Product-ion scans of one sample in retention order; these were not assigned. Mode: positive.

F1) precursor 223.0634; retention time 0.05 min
81.0707	5,
89.0611	15,
91.0587	14,
93.1108	3,
95.0504	6,
95.0868	7,
99.0451	7,
105.0346	4,
105.0712	6,
107.0869	5,
109.1028	4,
121.0298	3,
121.0662	3,
121.1032	4,
123.0816	7,
123.1184	6,
126.0934	3,
135.0819	7,
135.1184	3,
137.0615	5,
137.0972	5,
139.0407	5,
149.0235	38,
149.0977	4,
153.0561	4,
163.1137	7,
165.0926	5,
177.0566	5,
177.1298	4,
205.1255	13,
207.0347	13,
207.1395	6,
209.0142	5,
223.0672	100

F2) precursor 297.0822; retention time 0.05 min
91.0588	21,
99.0452	2,
225.0462	12,
226.0451	3,
266.9991	31,
268.0031	8,
269.0006	3,
281.0562	29,
282.0571	9,
283.0300	100,
284.0310	30,
285.0334	10

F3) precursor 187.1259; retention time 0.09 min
81.0712	7,
83.0505	4,
83.0869	25,
85.0294	4,
88.0220	100,
89.0264	3,
90.0187	3,
95.0869	6,
97.0303	4,
99.0452	7,
99.0815	4,
101.0608	12,
105.0495	4,
105.0714	5,
109.0658	4,
109.1023	6,
111.0385	3,
111.0452	10,
113.0246	5,
113.0620	3,
123.0814	4,
125.0965	3,
127.0400	4,
127.0760	4,
129.0556	6,
131.0866	5,
142.0701	6,
161.0618	4,
167.0577	20,
169.0878	5,
187.1293	58

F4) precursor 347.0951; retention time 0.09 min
91.9875	3,
147.0078	3,
160.8115	3,
227.0256	20,
229.0011	46,
230.0034	6,
247.0155	11,
271.0275	41,
272.0325	13,
287.0583	100,
288.0641	31,
289.0597	4

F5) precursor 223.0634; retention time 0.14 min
81.0711	5,
89.0611	12,
91.0587	6,
93.0714	3,
95.0870	9,
97.0660	2,
99.0453	3,
105.0350	5,
105.0711	4,
109.0664	5,
111.0814	5,
121.0293	3,
121.0660	2,
123.0817	4,
135.0813	3,
139.0401	3,
145.1031	3,
149.0236	34,
149.0602	3,
149.0973	3,
151.0766	3,
165.0928	3,
177.0566	8,
184.9761	2,
195.1415	2,
205.1251	5,
207.0165	3,
207.0358	12,
207.1397	6,
209.0137	6,
214.1621	2,
223.0671	100

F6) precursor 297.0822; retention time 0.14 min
83.0866	5,
91.0588	22,
225.0434	14,
226.0474	2,
227.0246	2,
265.0234	6,
267.0035	24,
268.0041	10,
281.0559	23,
282.0573	11,
283.0017	6,
283.0299	100,
284.0307	33,
285.0293	11

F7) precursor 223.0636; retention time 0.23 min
81.0714	3,
83.0507	2,
83.0865	2,
89.0611	12,
91.0590	4,
93.0711	3,
95.0504	3,
95.0867	3,
97.0662	3,
105.0348	5,
105.0708	7,
107.0868	4,
109.1030	2,
111.0820	3,
121.0659	2,
121.1025	3,
123.1192	2,
133.0877	3,
135.1180	3,
137.0611	4,
137.0975	3,
139.0778	3,
147.0823	3,
149.0234	24,
150.0278	2,
167.1089	2,
177.0564	8,
189.1303	2,
195.1208	2,
205.1255	3,
207.0353	10,
207.1407	4,
209.0147	11,
210.9918	2,
223.0672	100

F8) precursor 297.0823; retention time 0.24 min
91.0580	25,
225.0430	14,
265.0224	2,
266.9991	32,
268.0042	7,
281.0504	28,
282.0569	6,
283.0016	5,
283.0299	100,
284.0306	34,
285.0333	8

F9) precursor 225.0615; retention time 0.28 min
81.0712	80,
85.0297	19,
85.0660	22,
93.0710	29,
95.0505	38,
95.0869	82,
99.0453	62,
99.0815	16,
105.0350	76,
105.0709	18,
107.0866	25,
109.0663	20,
109.1024	72,
111.0815	17,
119.0868	21,
121.0659	29,
121.1021	24,
123.0812	58,
123.1185	31,
125.0610	24,
127.0767	27,
133.1028	27,
137.0974	16,
147.0819	21,
149.0975	29,
165.0575	18,
165.0924	18,
167.1078	26,
207.0676	16,
207.1412	100,
209.1561	18,
225.0637	96

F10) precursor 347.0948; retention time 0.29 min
109.9957	3,
227.0252	16,
229.0054	45,
230.0030	6,
231.0020	3,
240.7392	3,
247.0155	11,
256.7098	3,
267.0610	2,
271.0271	51,
272.0327	5,
273.0291	3,
287.0584	100,
288.0590	26,
289.0598	5,
296.6738	3,
310.0222	3,
342.1894	3

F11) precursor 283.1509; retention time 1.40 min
81.0711	1,
83.0505	1,
84.0819	1,
86.0980	2,
89.0602	11,
90.0648	1,
93.0711	1,
95.0503	1,
95.0865	1,
97.0663	1,
99.0455	2,
109.0658	1,
110.0726	1,
120.0821	1,
123.0817	1,
133.0859	7,
136.0771	1,
137.0617	1,
139.0770	1,
145.0516	1,
151.0981	1,
165.0923	1,
167.0707	1,
177.1144	2,
183.1029	1,
202.0905	1,
202.1073	5,
225.1147	2,
239.0612	1,
239.1269	1,
239.1490	14,
240.1554	1,
252.1369	1,
257.0740	2,
265.1469	2,
283.1512	100

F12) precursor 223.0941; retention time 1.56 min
81.0706	2,
84.0822	1,
86.0978	1,
93.0704	2,
95.0496	3,
95.0870	1,
97.0652	2,
99.0445	4,
105.0704	2,
107.0871	3,
109.0664	3,
111.0807	4,
115.0393	3,
117.0715	1,
119.0856	2,
120.0824	1,
121.0651	2,
121.1013	2,
123.0821	4,
135.0806	2,
137.0962	2,
139.0753	2,
147.0827	2,
147.1170	2,
149.0234	2,
149.0962	4,
161.0977	2,
163.0775	1,
165.0932	3,
177.0935	4,
189.1301	2,
200.9752	1,
205.0884	2,
207.1004	3,
207.1378	4,
223.0941	100

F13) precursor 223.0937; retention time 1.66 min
81.0712	4,
86.0979	4,
89.0603	3,
93.0703	5,
95.0496	9,
95.0860	3,
97.0662	5,
99.0445	9,
105.0715	3,
107.0871	5,
109.0651	8,
111.0821	4,
119.0871	5,
121.0651	6,
121.1015	6,
123.0806	7,
135.0806	6,
137.0599	4,
137.0963	4,
139.1119	3,
145.1032	4,
147.0804	5,
149.0233	9,
149.0962	9,
155.9749	3,
161.0982	5,
163.0771	3,
163.1138	3,
165.0911	8,
179.1066	4,
189.0907	4,
201.0434	7,
205.1253	5,
207.1007	7,
207.1378	6,
223.0939	100

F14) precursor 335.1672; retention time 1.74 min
86.0969	3,
120.0809	2,
303.1411	100,
304.1444	18,
319.1288	3,
335.1672	50

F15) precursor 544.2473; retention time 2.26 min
81.0349	2,
85.0298	2,
86.0605	2,
86.0969	6,
89.0604	4,
107.0497	3,
110.0727	2,
129.1038	2,
131.0492	33,
132.0527	4,
135.0441	6,
137.0598	10,
147.0440	7,
149.0597	4,
151.0389	3,
151.0753	5,
155.0701	4,
163.0753	43,
164.0790	6,
167.0702	19,
175.0753	10,
181.0495	100,
182.0529	12,
193.0859	14,
199.0599	8,
233.0729	2,
299.1280	3,
317.1380	6,
325.0927	8,
343.1030	6,
367.1132	4,
447.3555	2,
497.2255	7,
498.2302	6,
499.1579	6,
500.3062	4

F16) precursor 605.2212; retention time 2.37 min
86.0969	1,
87.0455	1,
89.0604	1,
133.0874	1,
161.0614	1,
167.0721	1,
181.0520	1,
189.0523	1,
193.0887	1,
219.1042	1,
249.1120	2,
250.1194	1,
251.1220	1,
397.1252	2,
398.1357	1,
445.1833	1,
590.2076	1,
605.2203	100

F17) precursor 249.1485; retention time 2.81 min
81.0705	21,
85.0653	22,
93.0704	23,
95.0496	45,
95.0859	24,
99.0445	30,
105.0703	20,
107.0859	29,
109.0651	27,
109.1014	23,
111.0807	18,
119.0857	18,
121.0664	18,
121.1016	14,
123.0821	25,
125.0966	20,
131.0857	24,
133.1029	21,
135.0806	20,
137.0961	14,
145.1011	27,
149.0981	32,
153.0699	27,
159.0809	15,
161.0960	21,
163.1116	24,
171.1166	14,
173.0962	20,
175.1142	15,
189.1271	30,
191.1063	35,
231.1418	29,
233.0367	20,
233.1536	17,
245.0696	27,
249.1515	100

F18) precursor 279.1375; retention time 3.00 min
79.0548	11,
81.0704	21,
87.0446	12,
93.0703	13,
95.0496	11,
95.0860	14,
99.0445	10,
105.0702	12,
107.0495	25,
107.0858	13,
109.0651	17,
109.1015	11,
115.0756	19,
117.0703	11,
121.1014	10,
123.0807	13,
125.0962	12,
131.0492	22,
132.0575	14,
133.0651	11,
133.1012	11,
135.0806	15,
149.0254	16,
175.1143	9,
197.0597	11,
199.0753	30,
211.0752	71,
212.0820	12,
223.0753	47,
225.0909	100,
226.0942	19,
233.0966	10,
237.0910	79,
238.0956	23,
251.1064	28,
261.1272	29

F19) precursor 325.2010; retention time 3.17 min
81.0705	41,
83.0506	34,
93.0703	51,
95.0496	48,
95.0860	57,
97.0653	50,
99.0445	100,
101.0602	33,
105.0703	39,
107.0859	56,
109.0651	64,
109.1015	42,
111.0807	41,
119.0859	42,
121.0665	38,
121.1029	36,
123.0806	68,
125.0963	72,
133.1030	38,
135.0822	42,
137.0598	69,
137.0960	40,
145.1013	37,
149.0962	36,
151.0774	37,
153.0910	37,
161.0961	38,
163.0754	46,
181.0496	34,
205.1021	47,
207.0996	62,
251.1618	63,
289.1845	47,
291.2000	37,
307.1958	38,
325.2047	78

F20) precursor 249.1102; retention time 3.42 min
81.0705	11,
85.0653	13,
93.0703	17,
95.0496	10,
95.0860	12,
99.0444	18,
105.0714	14,
107.0495	13,
107.0858	12,
109.0650	12,
111.0808	8,
119.0859	10,
121.0650	9,
121.1014	11,
123.0807	15,
125.0965	13,
131.0856	9,
133.1013	17,
135.0805	12,
145.1012	13,
147.1168	9,
149.0961	14,
151.1137	8,
161.0963	7,
163.1119	9,
173.0961	17,
173.1351	7,
175.1117	12,
187.1118	9,
189.1273	8,
191.1067	10,
215.1067	9,
231.1382	8,
233.1175	9,
233.1572	10,
249.1140	100

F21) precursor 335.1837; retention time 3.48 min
81.0704	5,
83.0496	3,
85.0654	5,
87.0445	7,
93.0703	7,
95.0496	4,
95.0859	6,
97.0652	3,
99.0446	4,
105.0714	4,
107.0858	6,
109.0651	6,
109.1015	5,
111.0806	5,
113.0612	3,
119.0871	5,
120.0824	7,
121.0650	4,
121.1013	4,
123.0821	6,
125.0962	9,
133.1010	5,
135.0804	5,
147.1171	3,
149.0981	5,
151.0752	4,
151.1138	4,
159.1166	3,
161.0982	3,
163.1115	3,
207.1377	3,
277.1480	4,
317.1787	3,
317.2163	3,
319.1937	3,
335.1827	100

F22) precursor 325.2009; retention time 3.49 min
81.0705	60,
83.0506	53,
86.0970	100,
91.0547	78,
93.0703	59,
95.0497	46,
95.0859	80,
97.0663	48,
99.0445	64,
107.0858	56,
109.0651	61,
109.1028	47,
111.0808	38,
119.0857	42,
121.0651	34,
121.1014	44,
123.0806	63,
125.0962	44,
127.1119	44,
133.1012	36,
135.0804	41,
137.0598	34,
137.0960	42,
139.0501	36,
145.1013	35,
149.0961	40,
151.1117	39,
153.0910	36,
155.1087	39,
163.1117	44,
183.1016	48,
233.1667	37,
289.1844	41,
291.2003	37,
307.1955	40,
325.2048	60

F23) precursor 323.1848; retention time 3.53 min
81.0705	60,
83.0497	46,
85.0653	33,
93.0704	64,
95.0497	49,
95.0860	69,
97.0663	41,
99.0445	75,
99.0809	37,
105.0714	44,
107.0859	70,
109.0651	72,
109.1028	42,
111.0808	45,
119.0872	46,
121.0650	40,
121.1014	44,
123.0806	83,
125.0614	35,
125.0963	53,
127.1119	36,
131.0857	32,
133.1014	40,
135.0804	85,
137.0961	52,
139.0501	55,
149.0961	49,
151.1138	39,
153.0910	50,
161.0962	35,
165.0933	33,
263.1623	33,
289.1842	53,
305.1795	42,
307.1955	36,
323.1889	100

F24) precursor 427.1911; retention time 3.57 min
81.0705	50,
83.0497	55,
85.0653	49,
93.0703	64,
95.0495	52,
95.0861	65,
97.0652	40,
99.0444	96,
99.0808	39,
107.0859	73,
109.0663	76,
109.1015	39,
111.0807	45,
119.0859	40,
121.1014	51,
123.0443	54,
123.0807	66,
125.0962	100,
127.0754	73,
135.0805	53,
137.0962	38,
139.0753	44,
143.1066	45,
145.1013	38,
149.0961	56,
151.0389	61,
153.0910	51,
155.1069	44,
167.1068	37,
177.0546	47,
183.1015	43,
211.0946	38,
245.1423	38,
247.1327	41,
267.1246	41,
275.1277	40

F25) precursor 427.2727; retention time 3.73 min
79.0548	37,
81.0705	66,
83.0498	62,
85.0654	47,
89.0602	56,
93.0704	93,
95.0496	49,
95.0860	57,
97.0652	47,
97.1027	30,
99.0445	97,
99.0808	38,
101.0602	34,
105.0702	43,
107.0859	100,
109.0651	97,
109.1015	36,
111.0807	39,
119.0856	36,
121.0650	29,
121.1028	43,
123.0806	55,
125.0962	80,
127.0755	62,
127.1135	32,
133.1013	52,
135.0822	43,
137.0962	32,
143.1068	31,
147.1188	30,
149.0961	36,
151.1117	32,
153.0910	32,
163.1121	36,
165.0916	38,
183.1017	33

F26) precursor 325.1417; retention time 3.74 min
81.0705	63,
85.0653	42,
93.0704	65,
95.0496	44,
95.0860	73,
97.0653	40,
99.0445	73,
99.0820	38,
107.0495	100,
107.0859	81,
109.0651	65,
109.1016	50,
111.0807	43,
119.0857	48,
121.1015	45,
123.0806	63,
125.0962	70,
127.1119	39,
133.0649	81,
133.1013	46,
135.0805	56,
137.0597	70,
137.0961	49,
147.0804	49,
153.0547	44,
153.0909	45,
155.1064	48,
163.1116	49,
177.0545	65,
178.0622	55,
191.0703	41,
205.1224	90,
223.1325	73,
289.1797	67,
291.2001	70,
307.1956	40

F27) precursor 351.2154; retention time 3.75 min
81.0705	12,
85.0653	10,
93.0704	14,
95.0496	9,
95.0860	13,
97.0664	9,
99.0444	23,
101.0602	12,
107.0859	18,
109.0651	14,
111.0807	10,
119.0857	12,
121.1028	12,
123.0806	13,
125.0601	8,
125.0962	24,
133.1012	10,
135.0805	10,
137.0961	9,
145.1013	8,
147.1169	10,
149.0960	15,
151.1121	8,
153.0909	9,
163.1115	9,
165.0910	8,
167.1065	11,
183.1016	13,
189.1302	10,
205.1223	8,
209.1203	21,
223.1362	8,
293.1748	11,
315.1960	9,
333.2051	20,
351.2145	100

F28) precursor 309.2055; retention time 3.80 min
81.0705	53,
83.0497	35,
85.0654	58,
93.0703	63,
95.0860	66,
99.0445	100,
99.0809	52,
105.0702	53,
107.0859	91,
109.0651	51,
109.1015	86,
111.0807	46,
119.0858	46,
121.1013	58,
123.0806	85,
125.0962	90,
127.0756	36,
127.1119	91,
133.1029	47,
135.0806	40,
135.1168	35,
137.0978	33,
145.1011	38,
147.1167	39,
149.0962	49,
151.1118	49,
153.0931	32,
155.1066	45,
163.1117	44,
165.1274	39,
205.1222	74,
223.1327	48,
273.1891	43,
275.2050	54,
291.1946	88,
293.2159	45

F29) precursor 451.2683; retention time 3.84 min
81.0704	4,
83.0497	3,
93.0704	5,
95.0505	4,
95.0860	5,
97.0662	3,
99.0456	5,
107.0859	5,
109.0650	4,
109.1016	3,
111.0808	3,
119.0857	3,
121.0412	6,
121.1013	4,
123.0436	3,
123.0805	5,
125.0962	7,
127.0755	3,
133.1029	3,
135.0805	4,
137.0596	4,
137.0963	3,
139.0502	4,
149.0980	3,
151.0751	3,
153.0911	3,
163.1116	3,
165.0904	4,
183.1013	3,
209.0784	5,
251.1295	4,
309.1662	5,
393.2249	3,
433.2585	8,
434.2651	3,
451.2682	100

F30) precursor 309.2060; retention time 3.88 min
79.0548	34,
81.0705	61,
85.0654	37,
93.0704	64,
95.0496	40,
95.0860	79,
97.0652	33,
99.0445	100,
99.0809	59,
105.0703	40,
107.0859	88,
109.0651	44,
109.1027	48,
119.0858	52,
121.1013	49,
123.0806	79,
125.0962	80,
127.1119	42,
131.0856	33,
133.1029	46,
135.0805	40,
137.0961	45,
145.1011	36,
147.1168	46,
149.0961	50,
151.1117	51,
155.1067	36,
163.1117	43,
165.0909	34,
205.1221	34,
273.1893	55,
275.2048	58,
291.2004	76,
293.2154	59,
293.2635	93,
309.2101	66

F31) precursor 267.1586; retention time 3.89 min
81.0705	27,
85.0654	20,
93.0703	24,
95.0495	16,
95.0860	29,
97.0652	17,
99.0455	23,
107.0858	28,
109.0288	16,
109.0663	14,
109.1014	17,
111.0808	16,
119.0871	19,
121.1013	22,
123.0821	19,
125.0598	14,
125.0963	20,
133.1012	20,
135.0805	12,
135.1169	14,
137.0961	12,
143.1066	11,
145.1011	13,
147.1187	13,
149.0981	16,
149.1344	12,
163.1117	11,
167.1063	12,
183.1043	12,
191.1069	15,
209.1172	26,
231.1377	21,
233.1534	14,
249.1483	26,
249.1844	16,
267.1614	100

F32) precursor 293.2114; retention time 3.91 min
81.0705	79,
83.0861	31,
85.0653	32,
91.0556	50,
93.0704	71,
95.0495	36,
95.0860	100,
99.0445	67,
99.0808	49,
105.0702	62,
107.0858	90,
109.0664	45,
109.1027	58,
111.0807	41,
119.0871	52,
121.1013	54,
123.0806	63,
125.0599	32,
125.0977	56,
127.1134	58,
131.0857	36,
133.1012	47,
135.0804	37,
135.1168	39,
137.0961	41,
145.1010	36,
147.1168	46,
149.0961	57,
151.1117	62,
155.1086	33,
159.1168	39,
163.1116	35,
233.1328	45,
275.2049	65,
277.1847	31,
277.2206	50

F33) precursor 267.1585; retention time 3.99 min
81.0705	53,
85.0654	49,
93.0704	58,
95.0497	31,
95.0860	53,
97.0652	34,
99.0444	62,
99.0820	35,
105.0702	26,
107.0858	58,
109.0289	51,
109.0664	35,
109.1016	33,
111.0444	73,
111.0807	31,
119.0858	31,
121.1014	56,
123.0821	34,
125.0978	37,
133.1029	34,
135.0807	28,
135.1186	40,
139.1119	25,
145.1031	26,
147.1167	29,
151.1121	32,
163.1117	27,
191.1067	26,
205.1226	29,
209.1174	49,
223.1334	25,
231.1381	49,
245.0700	25,
249.1482	59,
249.1851	31,
267.1618	100

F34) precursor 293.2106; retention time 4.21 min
81.0704	70,
83.0497	32,
83.0862	32,
93.0703	74,
95.0496	100,
95.0860	61,
99.0445	39,
99.0809	53,
105.0703	43,
107.0859	73,
109.0650	36,
109.1015	48,
113.0237	34,
119.0857	54,
121.1013	60,
123.0806	48,
125.0962	44,
127.1119	44,
131.0857	36,
133.1013	54,
135.1167	43,
137.0961	38,
145.1011	41,
147.1169	47,
149.0962	51,
151.1117	82,
159.1169	35,
161.0958	34,
163.1116	41,
165.1274	81,
177.0546	84,
259.1732	78,
275.2047	67,
277.1478	80,
277.1842	77,
277.2197	35

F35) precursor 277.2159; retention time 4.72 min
79.0549	31,
81.0705	93,
85.0654	34,
91.0547	68,
93.0704	91,
95.0496	30,
95.0860	100,
99.0820	35,
105.0703	94,
107.0871	88,
109.0654	30,
109.1015	64,
111.0808	60,
117.0701	44,
119.0857	59,
121.1013	83,
123.0807	30,
123.1185	32,
125.0963	29,
131.0857	23,
133.1012	60,
135.1169	69,
137.0962	28,
145.1012	44,
147.1167	39,
149.0234	64,
149.0962	30,
149.1327	39,
151.1118	38,
159.1168	39,
161.1348	46,
163.1139	32,
173.1324	26,
233.1326	51,
259.2062	39,
261.1856	23

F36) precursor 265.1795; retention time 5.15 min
79.0548	19,
81.0705	51,
83.0497	35,
83.0861	24,
93.0704	36,
95.0860	51,
99.0808	25,
105.0702	35,
107.0859	53,
109.0652	15,
109.1014	34,
111.0807	29,
111.1171	31,
119.0857	40,
121.1014	29,
123.0806	19,
123.1170	21,
131.0857	14,
133.1013	24,
135.0804	16,
135.1169	25,
145.1012	23,
147.0804	57,
147.1168	23,
149.1325	19,
159.1190	25,
161.1324	70,
165.0910	100,
167.1068	15,
173.1324	15,
195.1017	14,
209.1170	14,
229.1950	33,
239.2004	19,
247.1689	20,
247.2053	23

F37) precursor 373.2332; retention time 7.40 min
90.9772	68,
124.8774	2,
212.9109	2,
255.2366	11,
327.1925	6,
327.2269	100,
328.2303	29,
373.2349	29

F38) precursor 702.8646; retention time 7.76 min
90.9771	41,
158.9640	49,
226.9513	100,
227.9546	4,
294.9387	7,
362.9260	19,
430.9137	6

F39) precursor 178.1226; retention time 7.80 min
88.0230	2,
91.0557	12,
96.8978	5,
96.9391	2,
97.0775	2,
102.9496	3,
113.9640	4,
114.9498	3,
115.9649	1,
116.9721	20,
118.9678	3,
119.0493	47,
120.0528	6,
121.0664	1,
121.0777	2,
124.0881	2,
126.9736	2,
131.9760	2,
132.9587	3,
137.9228	9,
137.9658	2,
138.1044	2,
138.9815	5,
138.9943	4,
139.9879	8,
141.9608	3,
142.9689	2,
147.0458	2,
153.9388	2,
154.9402	4,
155.9333	34,
155.9746	24,
156.9711	1,
162.1046	2,
173.9441	5,
178.1251	100

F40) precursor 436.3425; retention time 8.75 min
139.9112	3,
143.0154	3,
149.0233	100,
150.0288	13,
167.0238	3,
167.0363	17,
211.2124	3,
255.9325	3,
374.4579	3,
431.4555	3

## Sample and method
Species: Homo sapiens
Mass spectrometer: Q Exactive
Preparation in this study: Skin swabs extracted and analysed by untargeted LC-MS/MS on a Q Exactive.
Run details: material: skin swab
Data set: MS Person Group 2
